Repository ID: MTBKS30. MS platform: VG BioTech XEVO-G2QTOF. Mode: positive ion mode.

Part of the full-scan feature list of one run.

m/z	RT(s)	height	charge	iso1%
143.963	4	3.4e2	-	-
186.955	4	7.7e2	-	-
159.967	4	4.1e2	-	-
186.957	5	6.8e2	1	12
145.930	6	3.7e2	-	-
163.939	7	4.3e2	-	-
118.942	7	4.8e2	-	-
186.955	8	7.6e2	-	-
182.986	9	4.9e2	-	-
159.967	9	4.4e2	-	-
143.958	10	3.5e2	-	-
159.966	10	4.4e2	-	-
113.963	11	5.7e2	-	-
163.939	11	4.4e2	-	-
128.952	11	5.8e2	-	-
159.966	13	3.9e2	-	-
128.950	14	7.0e2	-	-
113.963	15	5.3e2	-	-
143.958	15	3.7e2	-	-
135.945	18	9.3e2	-	-
159.966	18	3.7e2	-	-
143.959	18	3.5e2	-	-
128.947	19	4.2e2	-	-
118.942	19	4.9e2	-	-
128.951	19	6.0e2	-	-
113.965	20	6.0e2	-	-
182.985	21	5.2e2	-	-
130.968	23	7.0e2	-	-
145.930	23	3.7e2	-	-
159.968	23	3.6e2	1	16
118.942	25	4.9e2	-	-
159.965	26	4.0e2	-	-
128.952	26	4.2e2	-	-
182.985	26	4.6e2	-	-
113.965	26	3.5e2	-	-
163.940	27	5.2e2	-	-
113.963	27	4.7e2	-	-
128.950	28	6.4e2	1	11
182.986	29	4.7e2	-	-
186.956	31	9.3e2	-	-
128.954	31	5.0e2	-	-
113.964	33	4.8e2	-	-
163.937	34	3.6e2	-	-
159.967	34	4.5e2	-	-
143.958	35	3.6e2	-	-
186.954	35	6.6e2	-	-
118.942	36	4.4e2	-	-
182.986	37	4.3e2	-	-
186.956	37	7.7e2	-	-
163.941	39	4.5e2	-	-
163.938	40	4.8e2	-	-
143.961	41	3.5e2	-	-
68.983	43	7.1e2	-	-
269.951	43	1.0e3	-	-
524.904	43	8.6e2	-	-
271.943	43	5.5e2	-	-
413.872	43	5.0e2	-	-
204.972	44	7.5e2	-	-
582.893	44	4.2e2	-	-
413.876	44	6.4e2	-	-
243.999	44	5.6e2	-	-
113.012	44	5.1e2	-	-
527.917	44	3.6e2	-	-
415.869	44	3.5e2	-	-
582.903	44	7.8e2	-	-
499.913	44	3.5e2	-	-
612.899	44	8.1e2	-	-
413.927	44	5.6e2	-	-
614.895	44	3.6e2	-	-
296.942	44	9.8e2	-	-
298.934	44	4.6e2	-	-
869.849	44	4.6e2	1	62
644.879	44	3.9e2	-	-
271.946	44	6.9e2	-	-
524.917	44	6.5e2	-	-
611.897	44	6.1e2	-	-
452.902	44	8.9e2	-	-
66.019	44	6.8e2	-	-
88.988	44	6.6e2	-	-
451.911	44	6.1e2	-	-
450.913	44	5.2e2	-	-
454.900	44	3.5e2	-	-
386.926	44	1.0e3	-	-
497.913	44	7.0e2	-	-
451.896	44	5.0e2	-	-
315.955	44	4.7e2	-	-
525.901	45	9.9e2	-	-
243.003	45	7.4e2	-	-
583.900	45	7.2e2	-	-
288.958	45	6.9e2	-	-
356.933	45	6.0e2	-	-
840.854	45	4.3e2	-	-
82.014	45	1.0e3	-	-
220.982	45	9.5e2	-	-
265.017	45	9.2e2	-	-
94.045	45	8.6e2	-	-
219.986	45	8.3e2	-	-
185.964	45	7.8e2	-	-
498.919	45	5.2e2	-	-
355.930	45	3.5e2	-	-
498.902	45	7.6e2	-	-
468.913	45	6.9e2	-	-
107.001	45	6.4e2	-	-
725.866	45	4.6e2	-	-
726.870	45	4.4e2	-	-
83.038	45	4.0e2	-	-
500.905	45	3.7e2	-	-
528.900	45	3.6e2	-	-
496.911	45	1.0e3	-	-
582.904	45	1.0e3	-	-
314.962	45	6.8e2	-	-
298.946	45	5.6e2	-	-
584.894	45	1.0e3	1	52
314.953	45	9.0e2	-	-
452.909	45	9.0e2	-	-
643.894	45	8.1e2	-	-
610.897	45	7.8e2	-	-
868.856	45	6.6e2	2	55
614.884	45	6.0e2	-	-
160.993	45	3.7e2	-	-
756.859	45	3.7e2	-	-
584.910	45	8.3e2	-	-
297.944	45	5.8e2	-	-
100.023	45	4.8e2	-	-
754.854	45	4.4e2	-	-
753.867	45	4.2e2	-	-
525.928	45	4.1e2	-	-
527.918	45	4.0e2	-	-
220.995	45	3.6e2	-	-
451.903	45	9.7e2	-	-
410.938	45	8.1e2	-	-
185.960	45	7.5e2	-	-
228.969	45	7.2e2	-	-
499.912	45	6.0e2	-	-
611.878	45	5.9e2	-	-
287.960	45	5.5e2	-	-
644.873	45	4.7e2	-	-
356.940	45	4.6e2	-	-
74.531	45	3.6e2	-	-
754.869	45	8.5e2	-	-
870.849	45	6.2e2	-	-
106.004	45	5.7e2	-	-
644.885	45	5.0e2	-	-
386.911	45	4.7e2	-	-
500.911	45	4.2e2	-	-
113.012	45	3.7e2	-	-
699.879	45	3.6e2	-	-
450.905	45	9.6e2	-	-
74.032	45	4.2e2	-	-
452.883	45	3.5e2	-	-
498.910	46	8.4e2	-	-
584.901	46	8.2e2	-	-
354.948	46	5.0e2	-	-
272.947	46	4.7e2	-	-
386.920	46	5.3e2	-	-
66.017	46	4.9e2	-	-
499.924	46	3.5e2	-	-
527.902	46	6.5e2	-	-
612.902	46	6.3e2	-	-
316.952	46	5.1e2	-	-
812.854	46	4.8e2	1	74
186.958	46	4.3e2	-	-
423.955	46	4.2e2	-	-
287.964	46	3.7e2	-	-
263.934	46	3.7e2	-	-
414.927	46	3.4e2	-	-
612.882	46	1.0e3	-	-
496.899	46	6.5e2	1	51
157.016	46	4.8e2	-	-
526.905	46	9.7e2	-	-
525.905	46	8.6e2	-	-
265.013	46	7.8e2	1	30
240.955	46	6.7e2	-	-
643.870	46	5.7e2	-	-
453.909	46	4.9e2	-	-
356.926	46	4.5e2	-	-
610.893	46	7.8e2	-	-
413.870	46	7.0e2	1	43
613.903	46	5.7e2	-	-
583.892	46	5.2e2	-	-
158.012	46	4.9e2	-	-
644.898	46	3.6e2	-	-
354.922	46	3.7e2	-	-
697.882	46	3.5e2	-	-
386.925	46	7.6e2	-	-
413.925	46	6.3e2	-	-
496.909	46	7.1e2	-	-
611.893	46	7.0e2	-	-
612.890	46	6.7e2	-	-
243.000	46	6.6e2	-	-
357.938	46	3.8e2	-	-
527.906	47	4.6e2	-	-
497.909	47	4.3e2	-	-
355.937	47	4.1e2	-	-
411.923	47	1.0e3	-	-
450.898	47	4.6e2	-	-
116.991	47	3.9e2	-	-
287.960	47	4.3e2	-	-
146.165	47	4.3e2	-	-
436.838	47	4.3e2	-	-
